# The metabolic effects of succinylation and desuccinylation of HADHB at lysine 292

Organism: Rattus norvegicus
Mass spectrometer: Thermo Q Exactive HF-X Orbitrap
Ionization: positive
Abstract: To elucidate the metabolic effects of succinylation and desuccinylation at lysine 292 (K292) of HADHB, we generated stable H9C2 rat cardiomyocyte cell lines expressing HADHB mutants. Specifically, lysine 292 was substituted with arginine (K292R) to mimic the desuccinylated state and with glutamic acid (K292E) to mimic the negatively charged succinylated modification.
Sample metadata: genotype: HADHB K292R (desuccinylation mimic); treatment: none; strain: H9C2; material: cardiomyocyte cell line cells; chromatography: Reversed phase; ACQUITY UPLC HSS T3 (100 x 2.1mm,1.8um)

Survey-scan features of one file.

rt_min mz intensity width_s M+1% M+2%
5.79 81.070 2.1e6 20 - -
5.79 273.252 1.8e6 5 - -
5.79 279.094 1.6e6 5 - -
5.79 371.241 1.3e6 3 - -
5.79 149.132 1.1e6 11 - -
5.79 111.541 1.1e6 13 - -
5.79 283.100 9.3e5 3 - -
5.79 85.065 6.9e5 8 - -
5.79 127.076 6.8e5 9 - -
5.79 88.113 6.7e5 5 - -
5.80 84.081 7.0e6 22 - -
5.80 123.117 2.1e6 15 - -
5.80 707.596 9.6e5 11 - -
5.80 135.117 9.4e5 23 - -
5.80 612.182 8.6e5 8 - -
5.80 170.154 6.4e5 6 - -
5.81 410.311 4.2e6 5 - -
5.81 112.520 3.1e6 79 - -
5.81 729.585 1.2e6 15 - -
5.81 184.169 1.0e6 6 - -
5.81 527.320 9.3e5 8 - -
5.81 464.315 8.1e5 8 - -
5.82 244.264 5.7e6 17 - -
5.82 610.186 2.4e6 187 - -
5.82 288.253 1.8e6 8 - -
5.82 572.299 9.9e5 7 - -
5.82 81.045 7.9e5 10 - -
5.84 260.168 1.9e6 11 - -
5.84 123.050 1.2e6 40 - -
5.84 454.338 1.2e6 4 - -
5.84 240.196 8.9e5 5 - -
5.84 684.198 8.8e5 10 - -
5.84 81.053 7.9e5 18 - -
5.84 240.028 7.3e5 5 - -
5.84 500.379 6.8e5 4 - -
5.85 177.091 7.6e6 4 - -
5.85 370.223 4.9e6 4 - -
5.85 205.086 4.3e6 5 - -
5.85 347.146 4.0e6 4 - -
5.85 247.133 3.7e6 4 - -
5.85 205.123 2.2e6 5 - -
5.85 966.384 1.4e6 5 - -
5.85 716.561 1.3e6 12 - -
5.85 776.555 1.2e6 17 - -
5.85 343.287 1.2e6 6 - -
5.85 370.354 9.0e5 14 - -
5.85 778.568 8.3e5 5 - -
5.85 483.326 8.0e5 7 - -
5.85 124.040 7.5e5 5 - -
5.85 153.091 6.5e5 8 - -
5.85 218.943 5.9e5 12 - -
5.85 78.285 5.7e5 8 - -
5.85 153.993 5.0e5 11 - -
5.85 84.508 5.0e5 4 - -
5.86 368.257 1.3e6 5 - -
5.86 341.306 1.3e6 17 - -
5.86 89.080 8.2e5 7 - -
5.86 401.767 8.0e5 11 - -
5.86 144.081 7.9e5 8 - -
5.87 254.211 4.7e6 4 - -
5.87 272.221 4.2e6 4 - -
5.87 726.537 1.5e6 16 - -
5.87 721.560 1.5e6 16 - -
5.87 834.593 1.3e6 11 - -
5.87 500.276 9.0e5 13 - -
5.87 846.654 8.6e5 8 - -
5.87 103.059 6.1e5 9 - -
5.89 265.091 6.2e6 4 - -
5.89 347.299 5.9e6 7 21 -
5.89 278.175 4.8e6 3 - -
5.89 207.032 3.4e6 4 - -
5.89 266.088 3.3e6 4 - -
5.89 735.567 2.9e6 15 - -
5.89 808.584 2.4e6 15 59 -
5.89 250.055 1.7e6 3 - -
5.89 266.069 1.5e6 3 - -
5.89 704.525 1.4e6 15 - -
5.89 83.067 1.4e6 5 - -
5.89 806.563 8.7e5 10 - -
5.89 399.766 7.4e5 11 - -
5.90 249.059 3.1e6 5 - -
5.90 141.983 2.9e6 71 - -
5.90 322.258 2.9e6 4 - -
5.90 252.017 2.8e6 4 - -
5.90 226.042 2.0e6 3 - -
5.90 95.061 1.9e6 24 - -
5.90 400.764 1.7e6 14 - -
5.90 305.232 1.4e6 4 - -
5.90 227.040 1.2e6 3 - -
5.90 396.332 1.2e6 26 - -
5.91 759.569 5.1e6 18 - -
5.91 256.264 4.7e6 14 - -
5.91 748.525 2.0e6 18 - -
5.91 269.211 1.5e6 22 - -
5.91 256.299 9.2e5 11 - -
5.91 251.200 7.3e5 5 - -
5.91 202.994 6.5e5 4 - -
5.92 219.174 4.7e6 6 - -
5.92 128.143 3.7e6 277 - -
5.92 285.089 3.2e6 5 - -
